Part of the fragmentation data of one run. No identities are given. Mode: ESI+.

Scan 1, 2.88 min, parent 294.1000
160.097/1.00; 161.104/0.52; 132.137/0.16; 247.198/0.08; 248.205/0.08;
133.149/0.07

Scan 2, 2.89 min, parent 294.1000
160.079/1.00; 161.053/0.60; 132.117/0.19; 248.161/0.09; 133.096/0.08;
247.184/0.07

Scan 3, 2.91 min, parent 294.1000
160.099/1.00; 161.066/0.75; 132.107/0.17; 248.155/0.11; 133.097/0.09;
247.177/0.05

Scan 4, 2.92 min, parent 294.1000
160.053/1.00; 161.049/0.83; 132.058/0.18; 248.103/0.11; 133.032/0.10;
247.078/0.05

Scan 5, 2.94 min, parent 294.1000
160.051/1.00; 161.028/0.80; 132.080/0.19; 248.123/0.12; 133.089/0.11;
247.127/0.06

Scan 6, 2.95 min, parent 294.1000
160.067/1.00; 161.048/0.72; 132.078/0.18; 248.122/0.11; 133.099/0.10;
247.090/0.06

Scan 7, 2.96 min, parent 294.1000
160.094/1.00; 161.061/0.70; 132.079/0.17; 248.123/0.11; 133.100/0.09;
247.163/0.07

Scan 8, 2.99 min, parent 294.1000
160.082/1.00; 161.044/0.81; 132.100/0.19; 248.116/0.12; 133.086/0.10;
247.113/0.06

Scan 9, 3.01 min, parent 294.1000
160.090/1.00; 161.076/0.57; 132.125/0.19; 248.144/0.07; 133.112/0.07;
247.171/0.07

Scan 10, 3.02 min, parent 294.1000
160.056/1.00; 161.050/0.77; 132.078/0.20; 248.081/0.11; 133.065/0.11;
247.072/0.06

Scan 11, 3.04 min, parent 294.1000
160.107/1.00; 161.068/0.67; 132.115/0.20; 248.165/0.10; 133.144/0.08;
247.144/0.07

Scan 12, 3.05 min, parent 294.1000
160.086/1.00; 161.069/0.73; 132.099/0.17; 248.146/0.12; 133.116/0.09;
247.121/0.06

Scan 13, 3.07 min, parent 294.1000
160.091/1.00; 161.067/0.62; 132.059/0.18; 248.150/0.10; 133.069/0.08;
247.135/0.07

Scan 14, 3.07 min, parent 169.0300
141.039/1.00; 152.046/0.34; 126.079/0.10; 151.004/0.08; 127.133/0.04;
142.062/0.03; 123.143/0.01; 98.087/0.01; 125.158/0.01

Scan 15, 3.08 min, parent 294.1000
160.073/1.00; 161.056/0.81; 132.092/0.19; 248.152/0.12; 133.086/0.11;
247.134/0.06

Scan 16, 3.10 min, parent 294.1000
160.071/1.00; 161.046/0.47; 132.094/0.19; 247.130/0.08; 133.109/0.07;
248.137/0.06

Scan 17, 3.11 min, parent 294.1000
160.077/1.00; 161.040/0.75; 132.086/0.20; 248.144/0.11; 133.078/0.10;
247.161/0.06

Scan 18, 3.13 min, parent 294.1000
160.102/1.00; 161.070/0.74; 132.076/0.18; 133.095/0.11; 248.151/0.11;
247.114/0.06

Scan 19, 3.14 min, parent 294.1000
160.084/1.00; 161.058/0.71; 132.090/0.18; 248.146/0.10; 133.115/0.08;
247.164/0.06

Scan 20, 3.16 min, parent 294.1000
160.059/1.00; 161.066/0.67; 132.089/0.18; 248.159/0.08; 133.077/0.08;
247.138/0.07

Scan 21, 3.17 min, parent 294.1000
160.075/1.00; 161.057/0.74; 132.080/0.18; 248.133/0.12; 133.115/0.10;
247.116/0.07

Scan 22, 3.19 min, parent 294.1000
160.084/1.00; 161.039/0.71; 132.073/0.17; 248.101/0.12; 133.084/0.09;
247.116/0.07

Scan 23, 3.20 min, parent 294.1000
160.044/1.00; 161.036/0.65; 132.064/0.18; 248.124/0.10; 133.078/0.09;
247.112/0.07

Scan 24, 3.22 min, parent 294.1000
160.089/1.00; 161.063/0.53; 132.101/0.18; 248.130/0.09; 247.133/0.08;
133.085/0.06

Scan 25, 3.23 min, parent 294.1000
160.086/1.00; 161.063/0.68; 132.080/0.18; 248.151/0.10; 133.073/0.08;
247.143/0.06

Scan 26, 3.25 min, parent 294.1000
160.059/1.00; 161.046/0.56; 132.091/0.19; 248.144/0.11; 133.097/0.08;
247.121/0.07

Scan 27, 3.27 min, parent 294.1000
160.086/1.00; 161.085/0.52; 132.134/0.17; 248.169/0.08; 247.146/0.07;
133.098/0.07

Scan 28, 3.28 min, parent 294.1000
160.054/1.00; 161.058/0.62; 132.089/0.18; 248.137/0.09; 247.141/0.07;
133.083/0.07

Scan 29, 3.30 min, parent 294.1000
160.064/1.00; 161.086/0.82; 132.119/0.19; 248.155/0.13; 133.129/0.09;
247.157/0.06

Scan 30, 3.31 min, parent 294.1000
160.083/1.00; 161.046/0.67; 132.089/0.17; 248.137/0.10; 133.066/0.09;
247.154/0.06

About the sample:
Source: Homo sapiens
Instrument: LTQ Orbitrap Velos (Thermo Scientific)
Material: maternal plasma
Project: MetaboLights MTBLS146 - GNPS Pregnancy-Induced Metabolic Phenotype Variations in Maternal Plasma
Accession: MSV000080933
